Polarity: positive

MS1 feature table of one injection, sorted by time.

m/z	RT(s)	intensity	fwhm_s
838.832	1058	2.2e1	3
551.524	1058	1.8e1	5
462.859	1058	1.7e1	5
971.773	1058	6.1e0	5
567.578	1059	1.7e1	3
469.925	1059	3.5e1	9
632.613	1059	3.2e1	6
147.982	1059	1.4e1	3
540.547	1060	2.9e1	8
401.937	1060	2.6e1	8
802.787	1060	2.3e1	9
573.519	1060	1.8e1	5
331.207	1060	1.7e1	3
552.547	1060	3.7e1	14
604.579	1060	3.3e1	4
242.928	1060	1.8e1	6
558.489	1060	1.3e1	4
590.562	1061	3.6e1	7
215.128	1061	2.4e1	6
547.475	1061	1.8e1	4
102.091	1061	1.7e1	8
511.485	1061	1.2e1	3
618.595	1061	3.5e1	4
482.477	1061	1.4e1	6
550.526	1062	3.3e1	8
734.806	1062	2.3e1	7
694.731	1062	1.5e1	4
640.677	1062	1.1e1	5
582.588	1062	3.5e1	5
554.553	1062	2.7e1	5
548.510	1062	2.5e1	5
546.498	1062	1.8e1	5
530.447	1062	1.1e1	4
629.552	1062	1.0e1	4
537.910	1063	1.9e1	3
197.977	1063	1.4e1	11
147.937	1063	1.2e1	5
408.362	1063	8.1e0	5
662.650	1063	3.6e1	8
610.618	1063	3.5e1	9
679.680	1063	1.6e1	4
149.931	1063	1.0e1	6
273.173	1064	3.4e1	3
129.991	1064	2.6e1	6
524.523	1064	2.4e1	5
542.546	1064	1.6e1	6
217.106	1064	2.9e1	6
603.550	1064	2.4e1	5
547.494	1064	1.7e1	6
124.090	1064	1.4e1	4
102.079	1064	9.1e0	4
663.672	1065	1.8e1	4
590.557	1065	3.4e1	3
560.518	1066	2.9e1	5
651.649	1066	2.1e1	5
147.985	1066	1.7e1	3
563.531	1066	1.7e1	7
746.758	1066	1.1e1	3
536.506	1066	2.6e1	4
686.654	1066	2.6e1	5
630.598	1066	2.1e1	4
688.690	1066	1.8e1	3
545.467	1066	1.4e1	7
136.025	1066	1.4e1	2
234.969	1066	1.1e1	4
643.591	1066	1.0e1	4
538.535	1067	3.3e1	3
650.636	1068	3.1e1	8
672.644	1069	3.0e1	4
508.717	1070	3.1e1	6
124.961	1070	2.8e1	5
187.960	1071	3.6e1	5
217.865	1071	2.4e1	5
520.718	1072	3.3e1	5
426.766	1072	1.6e1	2
215.891	1073	1.7e1	2
110.959	1073	1.2e1	4
353.832	1073	3.1e1	4
214.886	1073	1.9e1	4
389.804	1074	1.4e1	4
129.952	1075	1.8e1	5
204.974	1075	1.5e1	6
263.863	1076	2.6e1	2
141.002	1076	1.4e1	6
247.939	1076	1.0e1	5
127.970	1076	2.1e1	11
163.991	1076	1.4e1	6
223.990	1077	2.8e1	5
271.885	1077	2.4e1	7
125.472	1077	1.0e1	8
480.716	1077	2.3e1	4
127.456	1077	1.6e1	5
148.468	1077	1.3e1	8
110.520	1078	3.3e1	16
117.935	1078	2.3e1	8
421.793	1078	1.9e1	4
409.779	1078	1.3e1	4
170.980	1078	1.1e1	4
300.900	1078	2.6e1	3
165.988	1078	2.1e1	3
109.023	1079	1.8e1	5
238.370	1079	2.1e1	5
136.462	1079	1.8e1	7
131.978	1079	1.8e1	4
137.966	1079	1.3e1	3
122.967	1079	9.1e0	3
640.643	1079	8.1e0	5
153.001	1080	1.5e1	5
129.959	1080	1.5e1	2
406.786	1080	2.0e1	6
407.770	1080	1.2e1	4
355.300	1080	7.2e0	3
146.977	1081	2.2e1	7
126.968	1081	2.9e1	5
260.877	1081	2.9e1	4
493.738	1081	1.6e1	3
113.019	1081	6.1e0	6
108.960	1081	4.1e0	6
361.789	1082	1.5e1	3
420.796	1082	1.1e1	4
204.967	1082	1.0e1	4
273.889	1082	1.0e1	6
124.959	1082	8.3e0	2
207.431	1082	3.0e0	4
285.891	1083	3.0e1	7
100.957	1083	4.1e0	6
136.461	1083	1.7e1	5
138.991	1083	1.7e1	4
685.582	1083	6.1e0	5
122.965	1083	6.1e0	2
131.971	1084	2.6e1	4
193.926	1084	1.0e1	2
391.265	1084	4.8e0	7
117.940	1084	2.5e1	9
103.957	1084	8.1e0	8
112.515	1084	7.1e0	4
101.504	1085	3.0e0	12
421.799	1085	1.1e1	6
110.972	1085	7.7e0	7
100.015	1085	7.0e0	4
297.880	1085	6.1e0	6
238.379	1086	1.2e1	3
318.794	1086	3.0e1	3
140.958	1086	2.0e1	6
125.964	1086	8.6e0	3
111.516	1087	1.2e1	5
482.706	1087	1.0e1	3
131.937	1087	8.1e0	4
260.879	1087	2.2e1	5
217.861	1087	1.3e1	5
244.868	1088	2.7e1	6
630.596	1088	5.1e0	4
303.881	1088	3.0e1	7
144.988	1088	1.7e1	5
291.853	1088	1.3e1	5
184.989	1089	2.5e1	11
140.962	1089	2.4e1	4
100.511	1089	1.8e1	6
136.464	1089	1.1e1	4
254.861	1089	1.0e1	3
115.966	1090	3.6e1	3
480.708	1090	2.5e1	4
261.884	1090	1.4e1	5
141.000	1090	1.2e1	3
100.009	1090	7.1e0	9
318.798	1091	2.9e1	6
158.004	1091	1.5e1	9
597.640	1091	1.0e1	4
151.952	1091	1.0e1	4
138.990	1091	7.1e0	4
256.886	1092	2.7e1	9
100.508	1092	1.9e1	6
291.866	1092	1.2e1	3
112.015	1092	1.7e1	4
146.942	1092	6.3e0	6
410.789	1093	1.0e1	3
129.957	1093	9.9e0	6
201.002	1093	9.1e0	5
236.941	1093	9.1e0	5
598.656	1093	7.1e0	4
276.900	1094	2.2e1	3
163.936	1094	8.1e0	4
481.728	1094	1.2e1	4
125.967	1094	8.1e0	5
155.990	1094	6.5e0	4
193.921	1096	1.2e1	11
218.863	1096	7.4e0	4
110.520	1096	5.3e0	4
117.933	1096	2.1e1	6
302.904	1096	4.1e0	4
115.965	1097	3.0e1	6
151.947	1097	9.7e0	3
133.929	1097	5.6e0	5
238.374	1097	5.1e0	3
409.796	1097	3.0e0	6
100.014	1097	3.0e0	4
176.975	1098	9.1e0	8
100.932	1098	7.5e0	10
464.685	1098	4.1e0	4
143.302	1098	2.0e0	4
